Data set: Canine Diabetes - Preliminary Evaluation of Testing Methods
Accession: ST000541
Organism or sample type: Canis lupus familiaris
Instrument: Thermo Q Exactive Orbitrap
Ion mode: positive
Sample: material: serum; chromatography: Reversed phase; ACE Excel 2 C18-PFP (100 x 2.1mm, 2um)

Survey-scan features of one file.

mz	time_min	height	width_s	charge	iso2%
140.081	6.11	3.2e5	3	-	-
408.147	6.11	3.1e5	4	-	-
328.124	6.11	3.0e5	3	-	-
175.036	6.11	1.4e5	4	-	-
124.075	6.11	1.1e5	5	-	-
108.537	6.11	9.7e4	4	-	-
394.066	6.11	9.6e4	4	-	-
215.561	6.11	8.5e4	3	-	-
233.069	6.11	8.3e4	4	-	-
152.128	6.11	8.2e4	3	-	-
171.099	6.13	8.3e5	4	1	-
248.149	6.13	6.0e5	3	1	-
157.083	6.13	3.7e5	4	-	-
123.554	6.13	2.3e5	4	-	-
135.062	6.13	1.8e5	4	-	-
135.101	6.13	7.7e4	4	-	-
210.079	6.14	7.6e4	5	-	-
82.537	6.15	6.4e5	30	-	-
113.964	6.15	6.3e5	290	-	-
256.097	6.15	3.4e5	4	1	-
278.124	6.15	2.7e5	2	-	-
152.031	6.15	1.1e5	3	-	-
195.113	6.15	1.0e5	4	-	-
262.128	6.17	2.1e5	3	-	-
172.956	6.17	1.9e5	114	-	-
199.996	6.17	9.8e4	88	-	-
171.112	6.20	3.2e5	5	-	-
230.139	6.20	1.6e5	4	-	-
144.102	6.20	1.5e5	5	-	-
125.107	6.20	7.6e4	4	-	-
125.060	6.21	1.7e5	4	-	-
183.062	6.21	1.4e5	3	-	-
129.536	6.21	9.5e4	4	-	-
143.070	6.21	9.2e4	7	-	-
129.066	6.21	8.7e4	63	-	-
132.003	6.22	3.2e5	122	-	-
279.100	6.22	1.4e5	4	-	-
102.128	6.23	7.5e5	12	1	-
90.055	6.23	4.0e5	62	-	-
77.999	6.23	1.4e5	20	-	-
143.117	6.23	1.3e5	2	-	-
102.055	6.23	1.3e5	254	-	-
137.987	6.23	1.1e5	301	-	-
158.027	6.25	5.3e5	4	-	-
89.507	6.25	5.2e5	10	-	-
322.054	6.25	3.1e5	3	-	-
151.035	6.25	2.5e5	70	-	-
173.128	6.25	1.5e5	4	-	-
173.103	6.25	1.4e5	4	-	-
74.023	6.25	1.2e5	3	-	-
121.065	6.25	1.1e5	3	-	-
250.038	6.26	7.4e5	4	1	-
107.049	6.26	7.4e5	4	-	-
77.038	6.26	4.7e5	4	-	-
91.053	6.26	4.2e5	4	-	-
166.310	6.26	3.7e5	4	-	-
156.138	6.26	2.8e5	5	-	-
79.054	6.26	2.5e5	4	-	-
165.859	6.26	2.5e5	4	-	-
210.050	6.26	2.3e5	4	-	-
155.080	6.26	2.2e5	4	-	-
104.062	6.26	2.2e5	4	-	-
125.098	6.26	2.1e5	3	-	-
194.089	6.26	2.0e5	3	-	-
121.077	6.26	1.7e5	4	-	-
369.111	6.26	1.6e5	3	-	-
190.085	6.26	1.6e5	4	-	-
266.010	6.26	1.5e5	4	-	-
137.069	6.26	1.4e5	4	-	-
148.076	6.26	1.4e5	4	-	-
109.074	6.26	1.4e5	4	-	-
108.536	6.26	1.4e5	6	-	-
118.065	6.26	1.3e5	3	-	-
190.993	6.27	1.1e5	106	-	-
82.537	6.28	6.5e5	82	-	-
100.033	6.29	5.1e5	128	-	-
203.052	6.29	1.4e5	12	-	-
83.536	6.29	9.9e4	163	-	-
118.123	6.31	5.3e5	6	1	-
132.020	6.31	2.6e5	3	-	-
186.956	6.31	2.6e5	151	-	-
120.512	6.31	2.1e5	3	-	-
125.023	6.31	1.9e5	3	-	-
83.037	6.31	8.0e4	14	-	-
247.128	6.31	7.9e4	3	-	-
177.957	6.31	7.8e4	53	-	-
183.988	6.32	1.1e5	44	-	-
208.100	6.33	1.4e5	3	-	-
169.097	6.35	2.9e5	4	-	-
176.972	6.35	1.7e5	297	-	-
533.160	6.36	5.9e5	3	-	-
162.998	6.36	4.1e5	113	-	-
395.153	6.36	3.6e5	3	-	-
257.099	6.36	3.5e5	3	-	-
141.053	6.36	3.0e5	3	-	-
302.098	6.36	2.1e5	3	-	-
186.051	6.36	1.6e5	3	-	-
141.042	6.36	1.4e5	3	-	-
108.081	6.36	1.2e5	18	-	-
294.048	6.36	9.0e4	6	-	-
328.138	6.37	3.2e5	4	1	-
161.092	6.37	2.3e5	4	-	-
195.065	6.39	2.6e5	3	-	-
211.107	6.40	2.3e5	3	-	-
130.526	6.41	5.9e5	3	-	-
139.531	6.41	2.3e5	22	-	-
222.079	6.41	1.6e5	3	-	-
115.028	6.41	1.1e5	3	-	-
211.039	6.41	1.1e5	3	-	-
142.535	6.41	1.0e5	3	-	-
247.012	6.41	9.4e4	3	-	-
121.520	6.41	8.6e4	3	-	-
251.136	6.41	8.1e4	5	-	-
216.123	6.43	1.6e5	3	-	-
146.117	6.46	3.8e5	4	-	-
123.080	6.46	3.2e5	9	-	-
185.626	6.46	2.6e5	6	2	-
117.091	6.46	1.4e5	4	-	-
197.128	6.46	1.3e5	2	-	-
152.128	6.46	1.2e5	7	-	-
116.546	6.47	1.2e5	7	-	-
192.065	6.50	9.4e5	3	-	-
180.102	6.50	3.3e5	4	-	-
136.076	6.50	2.8e5	3	-	-
115.039	6.50	2.1e5	5	-	-
231.073	6.50	8.4e4	3	-	-
163.086	6.50	8.4e4	3	-	-
202.143	6.51	7.1e5	4	-	-
160.097	6.51	9.9e4	3	-	-
140.107	6.53	1.7e5	10	1	-
90.549	6.54	1.1e5	12	-	-
150.091	6.54	9.6e4	3	-	-
265.121	6.55	3.4e5	3	-	-
142.034	6.55	1.5e5	4	-	-
156.966	6.57	8.0e4	80	-	-
143.039	6.58	4.3e5	126	-	-
186.149	6.58	8.7e4	3	-	-
83.037	6.58	7.8e4	66	-	-
130.086	6.61	9.1e4	5	-	-
159.113	6.61	8.2e4	3	-	-
287.073	6.62	2.6e5	3	-	-
166.122	6.62	1.0e5	15	-	-
171.112	6.63	7.0e5	4	1	-
119.049	6.63	3.7e5	3	-	-
144.102	6.63	3.1e5	5	-	-
151.039	6.63	2.3e5	62	-	-
99.080	6.63	2.1e5	3	-	-
242.099	6.63	1.9e5	2	-	-
128.054	6.63	1.7e5	3	-	-
180.063	6.63	1.7e5	8	-	-
139.544	6.63	1.1e5	9	-	-
88.039	6.63	1.1e5	6	-	-
125.107	6.63	9.5e4	5	-	-
203.139	6.63	8.2e4	4	-	-
112.075	6.63	8.2e4	15	-	-
90.507	6.63	8.1e4	6	-	-
240.180	6.65	6.6e5	3	-	-
212.149	6.65	2.9e5	3	-	-
134.045	6.65	2.9e5	4	-	-
90.503	6.65	1.2e5	52	-	-
219.711	6.66	9.0e5	9	2	-
221.092	6.66	5.1e5	3	-	-
438.416	6.66	8.4e4	7	1	-
211.107	6.67	1.6e5	2	-	-
90.507	6.69	1.0e5	6	-	-
240.120	6.70	2.2e5	3	-	-
190.143	6.71	2.1e5	4	-	-
234.123	6.71	1.2e5	7	-	-
298.114	6.71	9.9e4	3	-	-
305.085	6.73	5.7e5	3	-	-
227.102	6.73	5.0e5	3	1	-
283.103	6.73	3.1e5	3	-	-
216.123	6.73	3.0e5	3	-	-
100.112	6.73	1.3e5	4	-	-
174.055	6.73	1.0e5	3	-	-
146.081	6.74	2.4e5	4	-	-
173.128	6.74	1.7e5	3	-	-
100.076	6.74	1.5e5	15	-	-
133.544	6.74	1.5e5	4	-	-
206.206	6.74	1.3e5	13	2	-
152.107	6.74	8.1e4	3	-	-
233.091	6.76	2.4e5	3	-	-
170.081	6.77	1.3e5	3	-	-
267.097	6.78	1.9e5	3	-	-
247.166	6.78	1.3e5	27	1	-
241.154	6.78	9.6e4	6	-	-
237.086	6.81	8.8e5	3	-	-
99.014	6.81	3.0e5	91	-	-
189.123	6.81	2.1e5	5	-	-
90.977	6.81	1.1e5	79	-	-
180.159	6.82	2.7e5	3	-	-
152.128	6.82	2.3e5	3	-	-
77.999	6.82	1.6e5	33	-	-
297.101	6.82	1.3e5	3	-	-
117.091	6.82	1.3e5	3	-	-
89.060	6.82	1.1e5	2	-	-
116.546	6.82	8.3e4	4	-	-
138.091	6.84	8.6e5	3	-	-
247.128	6.84	8.0e5	3	-	-
231.170	6.84	1.8e5	3	-	-
